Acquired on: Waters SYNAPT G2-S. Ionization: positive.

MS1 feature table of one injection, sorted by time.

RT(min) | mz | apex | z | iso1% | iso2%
1.40 | 237.017 | 1.1e3 | - | - | -
1.40 | 199.057 | 7.6e2 | - | - | -
1.40 | 113.963 | 7.4e2 | - | - | -
1.40 | 413.262 | 3.8e2 | - | - | -
1.48 | 341.046 | 3.3e3 | - | - | -
1.48 | 381.016 | 2.3e3 | - | - | -
1.48 | 148.039 | 1.7e3 | - | - | -
1.48 | 187.107 | 1.6e3 | - | - | -
1.48 | 300.050 | 1.1e3 | - | - | -
1.48 | 182.996 | 7.3e2 | - | - | -
1.48 | 159.956 | 6.1e2 | - | - | -
1.48 | 115.039 | 5.9e2 | - | - | -
1.48 | 169.049 | 4.5e2 | - | - | -
1.48 | 115.966 | 4.4e2 | - | - | -
1.54 | 205.052 | 3.2e3 | - | - | -
1.54 | 222.077 | 2.5e3 | - | - | -
1.54 | 279.093 | 2.4e3 | 1 | 19 | -
1.54 | 132.044 | 2.3e3 | - | - | -
1.54 | 243.073 | 2.0e3 | - | - | -
1.54 | 251.136 | 1.9e3 | - | - | -
1.54 | 244.059 | 1.1e3 | - | - | -
1.54 | 212.102 | 1.0e3 | - | - | -
1.54 | 353.083 | 6.4e2 | - | - | -
1.62 | 204.064 | 1.8e3 | - | - | -
1.67 | 180.102 | 3.1e3 | - | - | -
1.67 | 128.070 | 1.6e3 | - | - | -
1.73 | 210.075 | 3.7e3 | - | - | -
1.73 | 130.086 | 2.9e3 | - | - | -
1.73 | 226.118 | 2.6e3 | - | - | -
1.73 | 201.074 | 2.5e3 | - | - | -
1.81 | 200.127 | 3.7e3 | - | - | -
1.81 | 182.117 | 3.1e3 | - | - | -
1.81 | 131.049 | 3.1e3 | - | - | -
1.81 | 237.086 | 2.0e3 | - | - | -
1.81 | 469.092 | 1.8e3 | - | - | -
1.81 | 269.057 | 1.4e3 | - | - | -
1.87 | 126.091 | 3.8e3 | - | - | -
1.87 | 223.106 | 3.3e3 | - | - | -
1.87 | 224.090 | 2.9e3 | - | - | -
1.87 | 160.097 | 2.6e3 | - | - | -
1.87 | 124.075 | 2.4e3 | - | - | -
1.87 | 150.091 | 2.3e3 | - | - | -
1.87 | 194.117 | 1.7e3 | - | - | -
1.87 | 126.054 | 1.4e3 | - | - | -
1.87 | 152.032 | 1.3e3 | - | - | -
1.95 | 172.096 | 3.8e3 | - | - | -
1.95 | 117.057 | 3.7e3 | - | - | -
1.95 | 215.088 | 3.6e3 | - | - | -
1.95 | 156.076 | 3.3e3 | - | - | -
1.95 | 197.092 | 3.3e3 | - | - | -
1.95 | 238.106 | 3.1e3 | - | - | -
1.95 | 150.055 | 2.9e3 | - | - | -
1.95 | 110.071 | 2.9e3 | - | - | -
1.95 | 155.070 | 2.4e3 | - | - | -
1.95 | 194.080 | 2.3e3 | - | - | -
1.95 | 178.086 | 1.8e3 | - | - | -
1.95 | 196.060 | 1.7e3 | - | - | -
1.95 | 214.107 | 1.6e3 | - | - | -
1.95 | 111.044 | 1.6e3 | - | - | -
1.95 | 241.117 | 1.6e3 | - | - | -
1.95 | 206.081 | 1.4e3 | - | - | -
1.95 | 138.054 | 1.3e3 | - | - | -
1.95 | 223.058 | 1.3e3 | - | - | -
2.01 | 115.054 | 3.7e3 | - | - | -
2.01 | 177.111 | 3.6e3 | - | - | -
2.01 | 164.070 | 3.4e3 | - | - | -
2.01 | 103.039 | 3.1e3 | - | - | -
2.01 | 181.048 | 1.8e3 | - | - | -
2.01 | 299.107 | 1.5e3 | - | - | -
2.01 | 266.100 | 1.5e3 | - | - | -
2.01 | 121.064 | 1.4e3 | - | - | -
2.01 | 207.064 | 1.4e3 | - | - | -
2.01 | 218.080 | 1.2e3 | - | - | -
2.10 | 191.069 | 3.8e3 | - | - | -
2.10 | 195.063 | 3.4e3 | - | - | -
2.10 | 427.190 | 3.3e3 | - | - | -
2.10 | 236.091 | 3.2e3 | - | - | -
2.10 | 165.054 | 2.3e3 | - | - | -
2.10 | 240.122 | 1.3e3 | - | - | -
2.15 | 403.155 | 3.7e3 | - | - | -
2.15 | 249.111 | 3.5e3 | - | - | -
2.15 | 135.116 | 3.2e3 | - | - | -
2.15 | 425.140 | 3.1e3 | - | - | -
2.15 | 429.171 | 2.5e3 | - | - | -
2.15 | 119.049 | 2.0e3 | - | - | -
2.15 | 381.113 | 1.9e3 | - | - | -
2.15 | 443.150 | 1.7e3 | - | - | -
2.15 | 193.122 | 1.7e3 | - | - | -
2.21 | 179.069 | 3.5e3 | - | - | -
2.21 | 359.130 | 3.1e3 | - | - | -
2.21 | 161.096 | 2.6e3 | - | - | -
2.29 | 259.096 | 3.0e3 | - | - | -
2.29 | 441.134 | 2.6e3 | - | - | -
2.35 | 221.116 | 3.3e3 | - | - | -
2.35 | 199.095 | 2.7e3 | - | - | -
2.35 | 133.064 | 2.2e3 | - | - | -
2.35 | 209.153 | 2.0e3 | - | - | -
2.35 | 313.161 | 1.8e3 | - | - | -
2.35 | 205.085 | 1.6e3 | - | - | -
2.35 | 415.156 | 1.6e3 | - | - | -
2.35 | 168.079 | 1.6e3 | - | - | -
2.35 | 353.154 | 1.4e3 | - | - | -
2.44 | 311.145 | 3.7e3 | - | - | -
2.44 | 179.106 | 3.3e3 | - | - | -
2.44 | 183.100 | 3.3e3 | - | - | -
2.44 | 371.129 | 2.6e3 | - | - | -
2.44 | 137.096 | 1.9e3 | - | - | -
2.44 | 177.090 | 1.7e3 | - | - | -
2.44 | 453.171 | 1.3e3 | - | - | -
2.50 | 277.142 | 2.8e3 | - | - | -
2.50 | 351.088 | 2.2e3 | - | - | -
2.50 | 203.069 | 2.0e3 | - | - | -
2.50 | 441.172 | 1.8e3 | - | - | -
2.50 | 417.170 | 1.5e3 | - | - | -
2.50 | 255.119 | 1.4e3 | - | - | -
2.50 | 251.089 | 1.1e3 | - | - | -
2.50 | 207.137 | 8.7e2 | - | - | -
2.58 | 209.116 | 3.4e3 | - | - | -
2.58 | 209.128 | 2.4e3 | - | - | -
2.58 | 465.171 | 2.0e3 | - | - | -
2.58 | 351.140 | 1.5e3 | - | - | -
2.63 | 583.195 | 3.2e3 | - | - | -
2.63 | 471.179 | 3.2e3 | - | - | -
2.63 | 489.190 | 2.6e3 | - | - | -
2.63 | 346.131 | 2.4e3 | - | - | -
2.63 | 299.145 | 2.2e3 | - | - | -
2.63 | 219.137 | 1.8e3 | - | - | -
2.63 | 195.100 | 1.8e3 | - | - | -
2.63 | 231.101 | 1.7e3 | - | - | -
2.63 | 365.121 | 1.4e3 | - | - | -
2.63 | 294.137 | 7.7e2 | - | - | -
2.69 | 119.085 | 3.8e3 | - | - | -
2.69 | 211.094 | 3.1e3 | - | - | -
2.69 | 227.125 | 2.7e3 | - | - | -
2.69 | 229.085 | 2.4e3 | - | - | -
2.69 | 253.105 | 2.2e3 | - | - | -
2.69 | 289.087 | 1.6e3 | - | - | -
2.77 | 318.226 | 3.7e3 | - | - | -
2.77 | 331.229 | 2.6e3 | - | - | -
2.77 | 267.104 | 2.2e3 | - | - | -
2.77 | 217.121 | 1.5e3 | - | - | -
2.77 | 451.191 | 1.4e3 | - | - | -
2.77 | 471.215 | 1.2e3 | - | - | -
2.77 | 139.075 | 9.1e2 | - | - | -
2.83 | 307.113 | 3.2e3 | - | - | -
2.83 | 197.079 | 3.0e3 | - | - | -
2.83 | 270.169 | 1.6e3 | - | - | -
2.83 | 163.111 | 1.1e3 | - | - | -
2.83 | 181.072 | 7.8e2 | - | - | -
2.91 | 109.064 | 3.0e3 | - | - | -
2.91 | 429.210 | 2.8e3 | - | - | -
2.91 | 235.094 | 2.3e3 | - | - | -
2.91 | 445.167 | 1.1e3 | - | - | -
2.97 | 281.135 | 3.0e3 | - | - | -
2.97 | 451.154 | 2.2e3 | - | - | -
2.97 | 151.112 | 2.1e3 | - | - | -
2.97 | 194.117 | 9.3e2 | - | - | -
2.97 | 275.125 | 8.7e2 | - | - | -
2.97 | 369.186 | 7.4e2 | - | - | -
3.05 | 311.182 | 3.0e3 | - | - | -
3.05 | 230.078 | 2.8e3 | - | - | -
3.05 | 235.132 | 2.3e3 | - | - | -
3.05 | 253.141 | 1.9e3 | - | - | -
3.05 | 355.171 | 1.5e3 | - | - | -
3.05 | 328.173 | 1.1e3 | - | - | -
3.05 | 339.140 | 9.7e2 | - | - | -
3.05 | 245.153 | 7.0e2 | - | - | -
3.05 | 355.135 | 6.1e2 | - | - | -
3.11 | 469.164 | 3.8e3 | - | - | -
3.11 | 269.148 | 3.6e3 | - | - | -
3.11 | 388.230 | 2.3e3 | - | - | -
3.11 | 367.132 | 2.1e3 | - | - | -
3.11 | 286.108 | 1.0e3 | - | - | -
3.11 | 389.117 | 7.8e2 | - | - | -
3.17 | 221.116 | 3.2e3 | - | - | -
3.17 | 411.162 | 2.2e3 | - | - | -
3.17 | 408.132 | 7.9e2 | - | - | -
3.25 | 295.187 | 3.5e3 | - | - | -
3.25 | 247.132 | 3.0e3 | - | - | -
3.25 | 188.070 | 3.0e3 | - | - | -
3.25 | 229.119 | 2.6e3 | - | - | -
3.25 | 201.126 | 1.8e3 | - | - | -
3.25 | 367.136 | 1.8e3 | - | - | -
3.25 | 144.992 | 5.6e2 | - | - | -
3.30 | 273.166 | 2.8e3 | - | - | -
3.30 | 253.104 | 2.3e3 | - | - | -
3.30 | 149.059 | 2.2e3 | - | - | -
3.30 | 229.140 | 2.0e3 | - | - | -
3.30 | 374.251 | 1.9e3 | - | - | -
3.30 | 361.126 | 1.9e3 | - | - | -
3.30 | 347.147 | 8.7e2 | - | - | -
3.30 | 203.142 | 7.3e2 | - | - | -
3.30 | 263.162 | 4.7e2 | - | - | -
3.38 | 279.157 | 3.3e3 | - | - | -
3.38 | 229.085 | 2.7e3 | - | - | -
3.38 | 169.121 | 1.7e3 | - | - | -
3.38 | 123.116 | 1.5e3 | - | - | -
3.38 | 109.101 | 1.5e3 | - | - | -
3.38 | 247.093 | 1.1e3 | - | - | -
3.38 | 207.111 | 6.6e2 | - | - | -
3.44 | 429.184 | 3.7e3 | - | - | -
3.44 | 469.173 | 2.9e3 | - | - | -
3.44 | 269.135 | 2.7e3 | - | - | -
3.44 | 279.119 | 1.9e3 | - | - | -
3.44 | 175.148 | 1.5e3 | - | - | -
3.44 | 409.144 | 1.1e3 | - | - | -
3.44 | 431.186 | 8.9e2 | - | - | -
3.44 | 294.149 | 8.5e2 | - | - | -
3.44 | 325.160 | 7.8e2 | - | - | -
3.44 | 201.163 | 4.3e2 | - | - | -
3.52 | 447.194 | 2.9e3 | - | - | -
3.52 | 190.933 | 9.7e2 | - | - | -
3.52 | 125.986 | 9.6e2 | - | - | -
3.52 | 321.165 | 9.4e2 | - | - | -
3.52 | 158.961 | 7.7e2 | - | - | -
3.52 | 136.931 | 7.5e2 | - | - | -
3.52 | 427.227 | 6.7e2 | - | - | -
3.58 | 130.050 | 3.8e3 | - | - | -
3.58 | 326.195 | 2.8e3 | - | - | -
3.58 | 401.140 | 1.7e3 | - | - | -
3.58 | 455.187 | 1.4e3 | - | - | -
3.58 | 301.074 | 9.7e2 | - | - | -
3.58 | 181.122 | 6.2e2 | - | - | -
3.58 | 289.103 | 6.1e2 | - | - | -
3.58 | 411.233 | 5.7e2 | - | - | -
3.64 | 255.119 | 3.0e3 | - | - | -
3.64 | 409.180 | 2.9e3 | - | - | -
3.64 | 261.078 | 2.8e3 | - | - | -
3.64 | 453.080 | 2.1e3 | - | - | -
3.64 | 376.022 | 1.8e3 | - | - | -
3.64 | 199.074 | 1.5e3 | - | - | -
3.64 | 375.105 | 1.3e3 | - | - | -
3.64 | 341.156 | 1.3e3 | - | - | -
3.64 | 451.119 | 1.1e3 | - | - | -
3.64 | 170.996 | 1.1e3 | - | - | -
3.64 | 333.098 | 1.1e3 | - | - | -
3.64 | 623.195 | 9.9e2 | - | - | -
3.64 | 110.975 | 7.9e2 | - | - | -
3.64 | 214.986 | 6.7e2 | - | - | -
3.72 | 215.106 | 3.7e3 | - | - | -
3.72 | 249.111 | 3.5e3 | - | - | -
3.72 | 144.093 | 3.4e3 | - | - | -
3.72 | 307.113 | 3.2e3 | - | - | -
3.72 | 359.078 | 3.2e3 | - | - | -
3.72 | 243.137 | 2.9e3 | - | - | -
3.72 | 241.122 | 2.4e3 | - | - | -
3.72 | 303.088 | 2.3e3 | - | - | -
3.72 | 209.132 | 2.2e3 | - | - | -
3.72 | 319.061 | 2.1e3 | - | - | -
3.72 | 507.239 | 2.0e3 | - | - | -
3.72 | 185.132 | 1.9e3 | - | - | -
3.72 | 349.072 | 1.4e3 | - | - | -
3.72 | 349.094 | 1.1e3 | - | - | -
3.72 | 435.070 | 9.5e2 | - | - | -
3.78 | 223.096 | 3.6e3 | - | - | -
3.78 | 172.975 | 2.1e3 | - | - | -
3.78 | 229.084 | 2.0e3 | - | - | -
3.78 | 211.131 | 2.0e3 | - | - | -
3.78 | 263.088 | 2.0e3 | - | - | -
3.78 | 103.054 | 1.8e3 | - | - | -
3.78 | 205.084 | 1.1e3 | - | - | -
3.86 | 277.140 | 2.0e3 | - | - | -
3.86 | 235.094 | 1.7e3 | - | - | -
3.86 | 459.100 | 1.3e3 | - | - | -
3.86 | 342.053 | 1.3e3 | - | - | -
3.86 | 831.266 | 1.1e3 | - | - | -
3.86 | 319.114 | 1.1e3 | - | - | -
3.86 | 455.163 | 9.3e2 | - | - | -
3.92 | 407.130 | 3.0e3 | - | - | -
3.92 | 444.130 | 2.2e3 | - | - | -
3.92 | 523.252 | 1.2e3 | 1 | 48 | -
3.92 | 278.058 | 7.5e2 | - | - | -
3.92 | 319.149 | 7.1e2 | - | - | -
4.00 | 229.121 | 3.8e3 | - | - | -
4.00 | 223.111 | 3.7e3 | - | - | -
4.00 | 142.077 | 3.2e3 | - | - | -
4.00 | 127.054 | 3.1e3 | - | - | -
4.00 | 168.081 | 3.0e3 | - | - | -
4.00 | 625.207 | 2.6e3 | - | - | -
4.00 | 167.085 | 2.4e3 | - | - | -
4.00 | 201.048 | 2.3e3 | - | - | -
4.00 | 121.065 | 2.0e3 | - | - | -
4.00 | 267.096 | 2.0e3 | - | - | -
4.00 | 113.023 | 1.3e3 | - | - | -
4.00 | 277.051 | 1.0e3 | - | - | -
4.00 | 174.012 | 9.8e2 | - | - | -
4.00 | 289.073 | 8.6e2 | - | - | -
4.06 | 631.191 | 3.6e3 | 2 | 57 | -
4.06 | 271.151 | 2.3e3 | - | - | -
4.06 | 414.267 | 7.7e2 | - | - | -
4.12 | 433.078 | 3.4e3 | - | - | -
4.12 | 315.121 | 3.4e3 | - | - | -
4.12 | 358.047 | 3.1e3 | - | - | -
4.12 | 257.116 | 2.4e3 | - | - | -
4.12 | 203.046 | 2.4e3 | - | - | -
4.12 | 261.147 | 2.1e3 | - | - | -
4.12 | 229.053 | 1.9e3 | - | - | -
4.12 | 837.260 | 1.7e3 | - | - | -
4.12 | 297.166 | 1.6e3 | - | - | -
4.12 | 217.043 | 1.6e3 | - | - | -
4.12 | 508.080 | 1.5e3 | - | - | -
4.12 | 389.120 | 1.3e3 | - | - | -
4.12 | 286.052 | 1.1e3 | - | - | -
4.12 | 471.056 | 1.1e3 | - | - | -
4.12 | 448.042 | 9.4e2 | - | - | -
4.12 | 468.060 | 5.1e2 | - | - | -
4.20 | 469.061 | 3.3e3 | - | - | -
4.20 | 159.038 | 3.0e3 | - | - | -
4.20 | 473.196 | 2.7e3 | - | - | -
4.20 | 337.160 | 2.6e3 | - | - | -
4.20 | 435.153 | 2.5e3 | - | - | -
4.20 | 526.084 | 2.2e3 | - | - | -
4.20 | 430.031 | 2.2e3 | - | - | -
4.20 | 402.037 | 2.0e3 | - | - | -
4.20 | 181.050 | 7.7e2 | - | - | -
4.26 | 409.144 | 3.3e3 | - | - | -
4.26 | 405.243 | 1.3e3 | - | - | -
4.34 | 385.145 | 3.9e3 | - | - | -
4.34 | 283.114 | 1.8e3 | - | - | -
4.34 | 409.180 | 1.5e3 | - | - | -
4.40 | 107.085 | 3.2e3 | - | - | -
4.40 | 143.085 | 3.0e3 | - | - | -
4.40 | 135.116 | 2.6e3 | - | - | -
4.40 | 639.685 | 1.7e3 | - | - | -
4.40 | 265.143 | 1.6e3 | - | - | -
4.40 | 353.157 | 8.9e2 | - | - | -
4.40 | 207.107 | 6.9e2 | - | - | -
4.40 | 325.162 | 6.8e2 | - | - | -
4.48 | 335.147 | 3.3e3 | - | - | -
4.48 | 147.116 | 3.3e3 | - | - | -
4.48 | 507.079 | 3.1e3 | - | - | -
4.48 | 291.030 | 2.9e3 | - | - | -
4.48 | 281.074 | 2.7e3 | - | - | -
4.48 | 292.037 | 2.1e3 | - | - | -
4.48 | 165.127 | 2.0e3 | - | - | -
4.48 | 422.063 | 1.9e3 | - | - | -
4.48 | 115.039 | 1.7e3 | - | - | -
4.48 | 293.030 | 1.6e3 | - | - | -
4.48 | 193.120 | 1.3e3 | - | - | -
4.48 | 138.033 | 1.0e3 | - | - | -
4.48 | 246.032 | 8.7e2 | - | - | -
4.48 | 273.109 | 8.3e2 | - | - | -
4.48 | 473.075 | 6.6e2 | - | - | -
4.48 | 281.135 | 3.7e2 | - | - | -
4.54 | 244.102 | 1.6e3 | - | - | -
4.54 | 526.084 | 1.4e3 | - | - | -
4.54 | 147.038 | 1.4e3 | - | - | -
4.54 | 404.053 | 9.1e2 | - | - | -
4.54 | 451.154 | 8.5e2 | - | - | -
4.54 | 171.148 | 6.6e2 | - | - | -
4.54 | 233.153 | 6.2e2 | - | - | -
4.59 | 354.226 | 3.4e3 | - | - | -
4.59 | 175.111 | 3.2e3 | - | - | -
4.59 | 189.127 | 9.5e2 | - | - | -
4.59 | 261.110 | 7.9e2 | - | - | -
4.59 | 385.122 | 7.6e2 | - | - | -
4.67 | 457.201 | 3.8e3 | - | - | -
4.67 | 223.168 | 2.4e3 | - | - | -
4.67 | 291.120 | 1.4e3 | - | - | -
4.67 | 370.220 | 8.9e2 | - | - | -
4.67 | 187.126 | 5.5e2 | - | - | -
4.67 | 411.196 | 4.7e2 | - | - | -
4.67 | 201.956 | 3.9e2 | - | - | -
4.67 | 201.128 | 3.5e2 | - | - | -
4.73 | 222.111 | 1.4e3 | - | - | -
4.81 | 393.113 | 1.6e3 | - | - | -
4.81 | 189.090 | 1.4e3 | - | - | -
4.81 | 246.114 | 8.0e2 | - | - | -
4.81 | 195.101 | 5.8e2 | - | - | -
4.81 | 235.096 | 5.6e2 | - | - | -
4.81 | 341.098 | 5.1e2 | - | - | -
4.81 | 152.986 | 4.3e2 | - | - | -
4.81 | 423.195 | 3.2e2 | - | - | -
4.87 | 303.194 | 1.5e3 | - | - | -
4.87 | 159.956 | 1.4e3 | - | - | -
4.87 | 166.084 | 5.5e2 | - | - | -
4.87 | 159.039 | 4.4e2 | - | - | -
4.87 | 250.898 | 2.7e2 | - | - | -
4.87 | 169.100 | 2.2e2 | - | - | -
4.95 | 385.145 | 3.8e3 | - | - | -
4.95 | 247.132 | 3.5e3 | - | - | -
4.95 | 283.084 | 2.9e3 | - | - | -
4.95 | 474.170 | 2.6e3 | - | - | -
4.95 | 137.059 | 1.1e3 | - | - | -
4.95 | 158.961 | 8.9e2 | - | - | -
4.95 | 112.956 | 8.4e2 | - | - | -
4.95 | 151.922 | 7.6e2 | - | - | -
4.95 | 218.927 | 7.3e2 | - | - | -
4.95 | 400.161 | 5.2e2 | - | - | -
4.95 | 167.105 | 4.8e2 | - | - | -
4.95 | 102.013 | 4.3e2 | - | - | -
4.95 | 193.915 | 3.1e2 | - | - | -
4.95 | 187.147 | 3.1e2 | - | - | -
4.95 | 110.008 | 2.8e2 | - | - | -
5.00 | 297.166 | 3.6e3 | - | - | -
5.00 | 137.987 | 2.6e3 | 1 | 12 | -
5.00 | 113.963 | 2.6e3 | - | - | -
5.00 | 195.911 | 2.4e3 | - | - | -
5.00 | 427.155 | 2.0e3 | - | - | -
5.00 | 131.085 | 1.8e3 | - | - | -
